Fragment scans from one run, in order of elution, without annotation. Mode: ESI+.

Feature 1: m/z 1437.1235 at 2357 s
- Top: 705.5950,732.5532,915.6073
- Mid: 746.6543
- Low: 719.5944

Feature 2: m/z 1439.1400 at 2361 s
- Top: 706.6215,732.5833,733.5893,734.5822,916.6626,917.6489
- High: 705.6353,707.5986,915.6583
- Mid: 720.5841,746.5613,747.6053,748.6777,1380.0662
- Low: 721.7139

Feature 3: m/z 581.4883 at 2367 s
- Top: 279.2155,525.3127
- High: 563.5054,564.9166
- Mid: 123.0347,185.0658,201.1368,261.1909,265.2691,267.1671,283.1352,423.4025,469.3093,489.5125,507.4633,526.2589,545.4468
- Low: 171.0882,197.0999,211.0779,393.3413,572.5583

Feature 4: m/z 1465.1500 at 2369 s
- Top: 706.5873,758.5756,759.5629,760.5786,942.6318,943.6418
- High: 705.5911,707.5656,732.5453,733.5600,941.6273
- Mid: 720.6274,772.6755,773.5995,774.6741,1406.1588
- Low: 721.6105,746.6121,747.5538

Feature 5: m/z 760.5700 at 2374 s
- Top: 184.0538
- High: 185.0491
- Mid: 186.0658

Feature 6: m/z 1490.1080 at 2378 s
- Top: 732.5686,758.5869,784.5734
- High: 705.6289,706.6389,785.6304,967.6547,968.6666
- Mid: 746.6112,772.5905,798.7234,799.7845,915.6967,1431.0262
- Low: 941.7554

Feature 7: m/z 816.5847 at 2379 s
- Top: 183.9838
- High: 550.3262,631.5629,675.5087
- Low: 506.4218

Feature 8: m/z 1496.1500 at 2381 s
- Top: 706.6061,790.5923,791.5779,974.6511
- High: 705.6061,973.6742
- Mid: 720.6846,732.6436,764.6589,804.6901,805.6155
- Low: 792.5737,1437.1157

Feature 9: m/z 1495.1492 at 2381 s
- Top: 790.5704,973.6611
- High: 705.6306
- Mid: 791.3235,804.6309
- Low: 888.7461

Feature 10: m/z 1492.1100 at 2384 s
- Top: 732.6238,733.6198,734.6059,758.5800,759.6063,760.6156
- High: 706.7339,707.7081,747.6656,773.7031,785.6654,786.6847,969.7931,1433.0145
- Mid: 708.6354,746.5804,748.6426,772.7232,774.6708,784.7392,787.7156,968.7623

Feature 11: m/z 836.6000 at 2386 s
- Top: 184.0352,651.5680
- High: 185.0209
- Low: 185.9975

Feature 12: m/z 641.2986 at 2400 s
- Top: 267.2169,624.1774
- High: 339.9644,585.4088
- Mid: 584.3961,622.8097
- Low: 529.3382

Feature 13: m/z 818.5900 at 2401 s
- Top: 184.0060
- High: 185.0011,633.5836
- Mid: 185.9883,551.3154,552.4048,759.4984
- Low: 550.2607

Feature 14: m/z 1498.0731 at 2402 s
- Top: 690.5211,808.5970
- High: 706.7257,707.6132,732.5562,740.6935,758.5490,766.5577,790.6327,791.6718,792.6481
- Mid: 708.6121,714.5806,716.6996,782.4945,784.5961,793.5317,822.6411,975.7018,976.7539,991.7295,1439.2653

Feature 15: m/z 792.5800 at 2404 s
- Top: 184.0114,651.5584
- Mid: 184.9769,551.3268
- Low: 186.0079

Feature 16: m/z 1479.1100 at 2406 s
- Top: 720.5919,721.5800,732.5493,733.5870,746.6306,747.6099,758.5833,759.6033
- High: 734.5890,773.5908,1420.0184
- Mid: 735.7140,760.5702,761.7028,772.5998,903.6615,904.7238,930.6351,941.6133,942.6553
- Low: 915.7026,916.7107

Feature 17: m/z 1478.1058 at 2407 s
- Top: 720.5872,732.6034,746.5992,758.6036
- High: 772.6180
- Mid: 734.6876,760.6384,903.7351,929.6637,941.6957,1419.1055
- Low: 915.6938

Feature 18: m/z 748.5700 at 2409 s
- Top: 184.0158,390.2762
- High: 185.0207,359.2271,730.5548
- Mid: 186.0164,361.3168,364.2220,388.2526
- Low: 385.2606,607.5940

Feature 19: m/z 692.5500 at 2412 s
- Top: 184.0137
- High: 184.9883,636.4406
- Mid: 186.0242
- Low: 451.2896,452.3921,551.4993

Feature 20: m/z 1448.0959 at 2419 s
- Top: 690.5515,758.5811
- High: 772.6132
- Mid: 704.6348,716.5446,732.5599,941.7053,1389.0267
- Low: 873.6917

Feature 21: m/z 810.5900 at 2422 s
- Top: 184.0340
- Mid: 184.9860

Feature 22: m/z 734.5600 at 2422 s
- Top: 184.0197
- High: 185.0076
- Mid: 186.0146

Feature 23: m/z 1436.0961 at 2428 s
- Top: 690.5468,746.5916
- Mid: 704.5805,716.5627,720.5912,760.6104,873.6443,929.7072,1377.0994

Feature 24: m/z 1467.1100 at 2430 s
- Top: 720.5776,721.5797,746.5873,747.5966
- High: 734.5907,735.6366,761.5919
- Mid: 733.7283,759.7362,760.6121,903.6780,904.6263,929.7396,930.7646,1408.1810
- Low: 722.7142,732.8021,748.8771

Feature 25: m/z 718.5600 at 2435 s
- Top: 184.0194
- High: 577.5365
- Mid: 184.9635
- Low: 186.0088

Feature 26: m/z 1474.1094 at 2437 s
- Top: 690.5353,784.5786
- High: 716.5334,758.5552
- Mid: 691.6082,704.6389,730.5149,772.5743,782.6537,798.5811,941.6588,967.6342,1415.0581
- Low: 692.6393,742.6367,783.5696,873.6058,899.6875

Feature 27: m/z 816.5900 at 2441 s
- Top: 184.0404
- High: 550.3556
- Mid: 631.5996,675.5696,756.5336,757.5419
- Low: 506.4394

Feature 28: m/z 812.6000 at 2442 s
- Top: 184.0109,627.5618
- High: 185.0257,753.4717
- Mid: 186.0295,671.5320,769.5059
- Low: 725.4990,727.6229

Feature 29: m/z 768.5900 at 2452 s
- Top: 184.0162,627.5424,709.4874
- Mid: 185.0088,585.4957,625.5471,626.5549,628.1556
- Low: 185.9939,527.3347

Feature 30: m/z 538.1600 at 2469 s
- Top: 521.1558
- High: 505.1045
- Mid: 281.0323,282.0320,283.0234,520.2955
- Low: 519.5436

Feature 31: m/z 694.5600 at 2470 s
- Top: 183.9971
- High: 184.9893,186.0013,638.4181
- Low: 637.3708

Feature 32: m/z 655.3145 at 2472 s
- Top: 281.2229,638.1844
- High: 339.9572,509.5999
- Mid: 263.2640,341.2900,371.3359,531.5557,598.4252,599.3621
- Low: 369.3249,581.5389,636.6224

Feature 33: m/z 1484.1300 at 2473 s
- Top: 692.5439,718.5864,766.5952,792.6133
- High: 717.6055,767.5830,768.6725,806.6846
- Mid: 706.5321,716.5674,732.6413,780.6619,793.6841,794.6146,875.6843,901.6637,949.7489,975.7295,1425.1272
- Low: 781.6864

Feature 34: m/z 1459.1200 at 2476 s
- Top: 692.5793,693.5770,766.5756,767.5813
- High: 781.6219
- Mid: 706.6019,707.7177,780.5962,949.7454,950.7408,1400.0933
- Low: 742.6343,875.8070,876.6881

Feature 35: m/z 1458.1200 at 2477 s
- Top: 692.5916,766.5913
- Mid: 706.5966,767.6497,780.6393,875.5990,949.7479,1399.1256
- Low: 691.7676,693.1959,742.6867,768.6032

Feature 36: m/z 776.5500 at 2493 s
- Top: 390.2524,391.2505,392.2635
- High: 385.2373,386.2463,387.2558,758.5550
- Mid: 591.5453,635.5245

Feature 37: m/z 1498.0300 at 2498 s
- Top: 732.5696,766.5937
- High: 706.5302,780.6223,792.6368
- Mid: 716.6210,720.6630,731.7635,746.6594,782.6454,793.7549,806.7797,949.6924,1439.3444
- Low: 692.7090,718.7153,796.6625,808.7112,915.7181

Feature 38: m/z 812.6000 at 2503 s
- Top: 184.0003,627.5552
- High: 185.0105
- Mid: 186.0114,753.4841,769.5305
- Low: 671.5082,794.5690

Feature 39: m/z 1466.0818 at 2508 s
- Top: 719.5509,720.6315,746.5460,747.6322
- High: 693.7216,718.6678,732.6183,733.6040,734.5886,748.6345,760.6323,761.7643,773.6929
- Mid: 694.6462,706.6366,759.6320,762.7262,772.6050,774.6754,930.7618,956.7246,1407.2253

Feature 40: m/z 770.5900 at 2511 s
- Top: 184.0130,727.4667
- High: 184.9889,629.5200
- Mid: 185.9976,386.1914,505.2021,647.5197

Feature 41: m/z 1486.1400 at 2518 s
- Top: 718.6083,768.6256
- High: 719.6036,782.6461
- Mid: 692.6061,693.5917,717.6251,720.5933,732.6613,742.6261,744.6544,766.6462,767.6413,769.6069,770.6309,793.6184,794.6642,901.6891,951.7106,1427.1354
- Low: 743.6398

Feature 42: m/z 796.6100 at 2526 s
- Top: 184.0368
- High: 185.0225,753.5210
- Mid: 186.0031,655.5377

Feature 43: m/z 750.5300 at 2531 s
- Top: 609.5378
- High: 364.2634,365.2553,366.2600,386.2710,387.2733,732.5445
- Mid: 385.2698,390.2701,610.1442

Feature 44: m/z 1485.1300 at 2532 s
- Top: 716.6666,717.5859,718.6146,719.6226,742.6011,743.5795,766.6029,767.5992,768.6136,769.5819
- High: 693.5632,792.6265,793.5984,1426.1178
- Mid: 692.5670,730.6577,731.6824,733.7034,756.6670,781.6770,783.6614,950.7114

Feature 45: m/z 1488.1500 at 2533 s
- Top: 718.5906,719.5979,768.6150,769.6132,770.6216
- High: 720.6105,742.6117,746.6444,1429.2408
- Mid: 732.6495,733.5891,734.5923,744.6139,745.6163,772.6689,782.6884,783.7269,784.6105,796.6724,902.7906,951.7363,952.7828

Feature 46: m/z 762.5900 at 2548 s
- Top: 184.0099
- High: 185.0084
- Mid: 186.0350,577.5272
- Low: 378.2689,404.2980

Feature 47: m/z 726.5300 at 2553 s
- Top: 364.2599,365.2533,366.2482
- High: 361.2557,362.2626,363.2692,708.5408
- Low: 585.5306

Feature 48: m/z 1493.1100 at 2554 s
- Top: 732.5668,733.5830,760.6239,761.6167
- High: 734.6400,735.5915,746.5378,747.6434,758.6329,759.5878,774.6811
- Mid: 748.6394,772.7172,773.6722,775.7125,916.5995,944.6984,1434.1874
- Low: 719.6270,720.7021,915.6588,943.6602

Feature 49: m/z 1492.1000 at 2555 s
- Top: 732.5588,760.5790
- High: 734.5582,746.6463,758.5441,774.6257
- Mid: 718.6758,719.6982,720.7107,748.5753,761.6226,762.7271,772.5835,915.6667,943.7249,1433.0897
- Low: 731.6497,733.5914,744.7440,773.6598

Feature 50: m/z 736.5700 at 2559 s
- Top: 184.0125
- High: 185.0085
- Mid: 186.0093,378.2614

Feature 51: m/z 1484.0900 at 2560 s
- Top: 718.6028,766.6488,768.6440
- High: 716.6327,742.6464,794.6553
- Mid: 690.6089,692.5926,730.6776,732.6061,756.6090,761.7045,767.7349,780.5886,782.7214,792.7380,899.7998,949.7716,1425.2334
- Low: 704.7075

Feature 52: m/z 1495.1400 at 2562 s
- Top: 734.6111,735.5782,760.6107,761.6127
- Mid: 748.5892,749.6185,774.6097,775.6838,917.6584,918.7507,943.7147,944.6958,1436.1606
- Low: 733.9939

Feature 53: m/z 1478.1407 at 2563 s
- Top: 718.5830,760.6002
- High: 744.6104
- Mid: 732.6174,734.5846,774.6100,943.7343,1419.1609
- Low: 717.6212,743.7135,758.6626,761.5769

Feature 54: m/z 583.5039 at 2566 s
- Top: 279.2412
- High: 269.2091,491.4664,527.3731,565.5412
- Mid: 201.1099,203.1267,261.2472,267.1777,271.2072,277.3093,285.1921,287.1056,425.4880,509.5413,547.5928
- Low: 135.0361,145.0686,149.0740,297.3065,303.2921,471.3604

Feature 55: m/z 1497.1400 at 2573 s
- Top: 735.5945,736.5948,761.6124,762.6096
- High: 734.5878,737.6089,760.6021,763.6181,776.6093
- Mid: 748.5823,749.6707,750.6302,751.6042,774.6034,775.6301,777.6262,919.6537,944.7312,945.7373,1438.1050
- Low: 918.7980

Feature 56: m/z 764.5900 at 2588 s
- Top: 184.0082,186.0118
- High: 185.0014
- Mid: 187.0180,609.6337,623.5979,705.5889

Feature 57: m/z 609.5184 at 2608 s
- Top: 279.2430
- High: 305.2560,355.0671,553.3826,591.5308
- Mid: 171.0723,199.0616,203.1893,261.2913,267.1400,269.2314,277.3178,281.1563,285.2147,287.2681,311.2145,313.3288,371.2352,517.5029,535.5334,573.5928,592.3496

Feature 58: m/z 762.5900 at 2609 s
- Top: 184.0282
- High: 185.0162
- Mid: 186.0204

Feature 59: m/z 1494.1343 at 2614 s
- Top: 734.5770,760.5847
- High: 774.5825
- Mid: 748.6029,917.6809,943.6847,1435.1617
- Low: 761.6036

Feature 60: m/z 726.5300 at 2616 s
- Top: 364.2763,365.2790,366.2570,585.5722
- High: 361.2805,362.2872,363.2967,390.3061,708.5577
- Mid: 337.2841
- Low: 366.8804,546.6296

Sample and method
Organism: Homo sapiens
Acquired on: LTQ Orbitrap Velos
Preparation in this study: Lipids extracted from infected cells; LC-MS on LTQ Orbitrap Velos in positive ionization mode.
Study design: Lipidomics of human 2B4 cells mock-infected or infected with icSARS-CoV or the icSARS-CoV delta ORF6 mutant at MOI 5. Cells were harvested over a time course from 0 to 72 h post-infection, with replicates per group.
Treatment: mock infection
Time: 36 h post-infection
Material: cells
Dose: MOI 5
Strain: 2B4
Method: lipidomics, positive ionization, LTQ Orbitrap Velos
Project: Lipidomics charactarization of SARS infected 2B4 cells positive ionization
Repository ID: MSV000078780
